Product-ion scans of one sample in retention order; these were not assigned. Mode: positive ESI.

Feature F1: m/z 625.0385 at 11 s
Product m/z	Int. %
393.9705	2.6
455.9867	2.2
475.9935	3.0
477.9883	4.8
540.0052	11.4
558.0160	4.5
622.0289	100.0
623.0320	17.7

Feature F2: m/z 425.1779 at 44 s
Product m/z	Int. %
177.0535	12.4
203.0520	4.6
425.1777	100.0

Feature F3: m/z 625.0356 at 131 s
Product m/z	Int. %
393.9699	2.3
475.9930	2.3
477.9888	4.0
540.0050	10.4
558.0164	4.1
622.0287	100.0
623.0314	18.1

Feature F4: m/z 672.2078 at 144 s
Product m/z	Int. %
222.0448	3.9
224.0599	4.9
240.0549	7.4
250.0373	18.2
258.0648	2.7
268.0492	54.4
269.0517	5.2
286.0591	91.7
287.0621	10.8
443.1131	22.1
444.1167	4.2
461.1235	100.0
462.1267	23.0
463.1317	3.2

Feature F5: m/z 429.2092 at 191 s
Product m/z	Int. %
411.1989	20.1
427.1561	15.2
429.2088	100.0

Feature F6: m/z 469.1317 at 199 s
Product m/z	Int. %
120.0814	6.2
175.0359	6.0
178.0814	5.4
264.1238	4.7
292.1175	10.6
317.0823	37.0
469.1309	100.0

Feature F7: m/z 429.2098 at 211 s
Product m/z	Int. %
249.1491	5.4
267.1530	3.9
371.1696	4.7
427.1915	4.7
429.2099	100.0

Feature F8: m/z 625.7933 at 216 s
Product m/z	Int. %
393.9706	5.2
477.9877	5.2
535.7601	10.6
536.2615	4.3
540.0042	12.6
541.0068	8.8
558.0170	4.8
592.3835	4.9
616.7873	15.4
617.2889	12.4
617.7923	4.0
622.0291	54.2
623.0320	100.0
624.0324	16.7

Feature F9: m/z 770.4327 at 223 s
Product m/z	Int. %
430.3308	3.7
590.3679	8.0
591.3824	4.8
592.3818	9.3
593.3862	5.4
733.3090	2.4
752.4211	70.3
753.4258	27.5
754.4375	100.0
755.4366	29.1
756.4446	6.5

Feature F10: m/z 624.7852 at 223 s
Product m/z	Int. %
393.9693	2.4
475.9918	2.4
477.9887	4.1
540.0060	10.9
558.0168	3.9
622.0286	100.0
623.0317	17.3

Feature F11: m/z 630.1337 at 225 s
Product m/z	Int. %
303.0479	16.8
331.1001	21.1
535.7561	6.6
536.2631	49.3
536.7643	68.8
537.2662	14.7
537.7689	13.8
592.3761	8.8
593.3841	7.0
617.2844	24.0
617.7915	100.0
618.2935	59.5
618.7948	13.8
627.2999	6.3

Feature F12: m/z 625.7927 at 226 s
Product m/z	Int. %
145.0493	14.3
535.7615	56.3
536.2625	30.6
536.7654	14.9
540.0067	11.6
541.0117	9.4
592.3838	33.3
593.3884	13.5
616.7872	85.6
617.2900	60.4
617.7906	23.0
622.0280	57.5
623.0317	100.0
624.0339	17.2

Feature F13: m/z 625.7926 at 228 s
Product m/z	Int. %
331.9519	2.8
393.9700	3.6
415.9751	3.0
430.3293	3.1
455.9891	4.8
475.9948	3.9
477.9904	5.5
540.0051	9.8
541.0087	9.5
558.0142	3.2
559.0195	3.0
622.0292	57.1
623.0311	100.0
624.0333	16.1

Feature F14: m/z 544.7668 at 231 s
Product m/z	Int. %
97.0284	4.3
128.0705	16.0
145.0507	9.2
163.0587	7.0
255.2079	4.2
267.1585	4.2
430.3326	25.2
431.3326	12.4
457.2167	4.3
535.7603	100.0
536.2623	89.0
536.7659	23.2

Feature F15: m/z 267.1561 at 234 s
Product m/z	Int. %
167.0600	7.9
185.0705	11.6
205.0750	3.7
206.0832	100.0
207.0882	28.5
208.0939	5.9
218.0831	3.6
219.0899	24.2
235.0872	7.8
247.0861	41.1
248.0905	13.4
249.0950	2.8
265.0969	98.2
267.1547	3.8

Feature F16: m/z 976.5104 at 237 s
Product m/z	Int. %
255.2199	2.3
545.3491	2.6
574.3781	9.7
575.3804	4.2
592.3842	11.5
593.3829	5.3
634.3979	9.0
635.3983	2.8
652.4061	7.7
754.4399	3.0
916.4956	20.1
917.4958	12.9
918.5048	4.0
976.5132	100.0

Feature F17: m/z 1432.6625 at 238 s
Product m/z	Int. %
145.0511	2.2
472.3303	1.7
473.3537	1.7
1030.5272	2.5
1049.5297	2.1
1090.5377	1.7
1108.5491	2.1
1372.6311	7.6
1373.6420	4.1
1374.6326	1.8
1432.6577	100.0

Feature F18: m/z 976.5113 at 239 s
Product m/z	Int. %
574.3727	9.9
592.3863	18.6
593.3953	4.9
634.3984	9.4
652.4036	10.7
916.4969	17.9
917.5076	12.3
918.4990	6.6
976.5115	100.0

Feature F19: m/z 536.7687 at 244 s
Product m/z	Int. %
97.0286	4.5
112.0748	8.5
127.0383	5.5
145.0494	7.7
255.2099	8.4
414.3372	28.1
415.3380	9.4
432.3524	4.9
457.2065	14.7
457.7064	7.9
527.7644	100.0
528.2650	64.6
528.7664	27.7
529.2659	5.0

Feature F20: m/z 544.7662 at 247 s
Product m/z	Int. %
85.0285	7.2
145.0488	12.3
161.1293	8.5
255.2096	14.7
273.2208	7.9
430.3319	28.2
431.3343	7.6
448.3403	16.9
457.2065	36.0
457.7091	25.8
458.2084	9.6
535.7604	100.0
536.2635	58.1
536.7628	26.8

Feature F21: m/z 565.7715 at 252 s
Product m/z	Int. %
145.0491	16.8
430.3316	17.3
457.2053	48.3
457.7046	19.3
490.3528	16.2
512.2429	14.8
526.7556	52.7
527.2577	35.9
527.7537	11.3
535.7609	100.0
536.2629	71.4
536.7670	25.5
556.7635	9.1
565.7749	24.8

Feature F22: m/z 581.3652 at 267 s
Product m/z	Int. %
578.3948	6.7
579.3508	49.5
581.3651	100.0

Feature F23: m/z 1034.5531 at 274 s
Product m/z	Int. %
416.3553	5.4
1034.5546	100.0

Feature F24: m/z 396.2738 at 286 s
Product m/z	Int. %
138.1261	3.6
168.1017	2.4
182.1181	1.6
264.2320	1.5
282.1734	1.5
282.2065	1.5
290.2145	1.5
292.2263	21.8
293.2297	3.7
308.2236	2.0
310.2396	21.4
311.2408	2.2
394.2602	1.8
396.2742	100.0

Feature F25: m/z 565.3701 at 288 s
Product m/z	Int. %
563.2835	6.6
563.3555	61.5
565.3696	100.0

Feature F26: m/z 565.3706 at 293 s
Product m/z	Int. %
562.3461	5.2
563.3563	56.7
565.3694	100.0

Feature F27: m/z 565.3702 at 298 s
Product m/z	Int. %
184.0722	7.4
351.2145	2.9
562.3440	3.4
563.3555	61.4
565.3702	100.0

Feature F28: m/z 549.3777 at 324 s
Product m/z	Int. %
546.3494	3.5
547.3625	47.9
549.3756	100.0

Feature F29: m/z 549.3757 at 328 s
Product m/z	Int. %
184.0731	2.9
546.3447	8.3
547.3597	68.6
549.3763	100.0

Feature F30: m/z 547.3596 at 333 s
Product m/z	Int. %
184.0726	6.4
353.2293	4.5
545.3482	37.8
547.3592	100.0

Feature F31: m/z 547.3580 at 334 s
Product m/z	Int. %
375.2090	9.3
387.2116	4.3
545.3452	33.8
547.3589	100.0

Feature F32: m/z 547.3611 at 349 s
Product m/z	Int. %
363.2169	4.7
494.0081	2.3
545.3442	17.4
547.3599	100.0

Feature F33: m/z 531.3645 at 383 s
Product m/z	Int. %
184.0735	5.8
529.3540	25.2
531.3654	100.0

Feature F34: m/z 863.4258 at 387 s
Product m/z	Int. %
335.2162	4.1
357.2040	4.7
863.4245	100.0

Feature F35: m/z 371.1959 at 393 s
Product m/z	Int. %
195.0978	10.5
209.1156	11.9
243.0894	6.0
261.0991	6.4
276.2310	4.0
294.2439	4.9
317.2161	5.0
335.2197	100.0
336.2238	9.9
351.1794	8.8
369.1935	4.2
371.1949	5.1

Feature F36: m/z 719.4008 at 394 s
Product m/z	Int. %
149.0943	2.3
195.0942	3.4
209.1136	15.9
317.2072	3.6
335.2191	100.0
336.2243	21.1
369.1986	2.4
371.1961	85.4
372.1998	19.2
373.1946	23.4
374.1939	5.1
717.4172	2.0

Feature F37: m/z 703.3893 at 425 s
Product m/z	Int. %
541.3497	4.9
703.3881	100.0

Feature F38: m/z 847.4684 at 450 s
Product m/z	Int. %
245.1419	2.6
591.2278	6.6
659.3599	2.5
847.4657	100.0

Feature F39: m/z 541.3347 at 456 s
Product m/z	Int. %
441.3192	10.0
483.3780	11.4
541.3345	100.0

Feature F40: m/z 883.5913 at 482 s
Product m/z	Int. %
365.1959	4.4
366.1991	2.9
425.2141	100.0
426.2172	26.4
427.2208	3.3
481.3651	51.5
482.3694	16.2
483.3756	3.8

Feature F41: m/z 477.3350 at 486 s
Product m/z	Int. %
363.1703	4.6
477.3326	100.0

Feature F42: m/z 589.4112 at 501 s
Product m/z	Int. %
409.3477	100.0
410.3531	31.1
427.3550	4.1
587.5441	38.8

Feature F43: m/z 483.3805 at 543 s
Product m/z	Int. %
481.3588	13.0
483.3806	100.0

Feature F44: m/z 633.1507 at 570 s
Product m/z	Int. %
300.0662	3.7
355.0713	4.7
356.0633	3.0
357.0735	4.8
633.1503	100.0

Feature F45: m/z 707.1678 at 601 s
Product m/z	Int. %
184.8883	3.4
242.8466	3.5
578.5254	3.5
707.1683	100.0

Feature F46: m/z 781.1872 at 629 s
Product m/z	Int. %
184.0739	19.6
206.8950	2.9
216.9217	4.9
721.4737	3.3
781.1897	100.0

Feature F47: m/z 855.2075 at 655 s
Product m/z	Int. %
216.9232	4.9
355.0664	4.5
855.2081	100.0

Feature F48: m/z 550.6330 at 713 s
Product m/z	Int. %
90.9770	4.4
218.9184	4.3
298.3451	5.2
550.6270	100.0

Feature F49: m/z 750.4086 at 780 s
Product m/z	Int. %
148.9974	7.9
158.9644	6.0
216.9219	6.9
226.9493	6.6
544.9198	5.0
603.5304	5.7
625.5222	7.3
709.3804	100.0
710.3830	60.9
711.3850	57.1
712.3823	24.3
747.4878	7.9

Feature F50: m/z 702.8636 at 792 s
Product m/z	Int. %
90.9755	10.7
158.9640	37.6
226.9517	100.0
294.8692	5.5
294.9363	5.6
362.9276	8.9
430.9150	7.6

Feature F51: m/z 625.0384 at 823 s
Product m/z	Int. %
393.9706	2.8
455.9899	2.4
475.9937	2.5
477.9899	4.5
540.0066	11.0
558.0180	4.0
622.0292	100.0
623.0323	18.4

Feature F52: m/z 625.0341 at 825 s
Product m/z	Int. %
393.9704	2.1
475.9941	2.4
477.9884	4.0
540.0049	10.3
558.0161	4.0
622.0290	100.0
623.0315	17.5

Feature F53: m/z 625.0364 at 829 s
Product m/z	Int. %
393.9709	2.4
475.9943	2.6
477.9890	3.8
540.0059	11.3
558.0172	3.8
622.0287	100.0
623.0313	17.5

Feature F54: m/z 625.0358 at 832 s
Product m/z	Int. %
393.9699	2.0
475.9936	2.7
477.9887	4.1
540.0061	11.4
558.0170	3.7
622.0291	100.0
623.0326	18.5

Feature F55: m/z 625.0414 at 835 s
Product m/z	Int. %
393.9710	2.3
455.9863	2.1
475.9939	2.7
477.9892	4.1
540.0060	11.2
558.0164	3.8
622.0294	100.0
623.0320	17.8

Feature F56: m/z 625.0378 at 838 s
Product m/z	Int. %
393.9703	2.5
455.9865	2.5
475.9923	2.8
477.9893	4.6
540.0057	12.1
558.0175	4.6
622.0291	100.0
623.0316	17.7

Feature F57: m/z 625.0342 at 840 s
Product m/z	Int. %
393.9702	2.2
455.9872	2.0
475.9941	2.5
477.9894	4.7
540.0058	11.9
558.0165	3.8
622.0291	100.0
623.0327	17.7

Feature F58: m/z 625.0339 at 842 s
Product m/z	Int. %
393.9705	2.1
475.9921	2.8
477.9894	4.2
540.0059	11.8
558.0155	4.2
622.0287	100.0
623.0316	17.6

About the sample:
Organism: Solanum lycopersicum
Acquired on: maXis
Study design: Tomato samples from different sources (grocery store, farmer's market, home garden), product types (fresh, canned, sundried) and ripening days were profiled by untargeted LC-MS/MS for a food metabolomics class. The design allows comparison of storage time and product type.
This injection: treatment: sundried; extract: ethanol-water (19:1); method: C18 reverse phase, positive ESI, maXis Impact; material: tomato fruit; strain: cherry tomato; setting: Grocery Store; organic: yes
Data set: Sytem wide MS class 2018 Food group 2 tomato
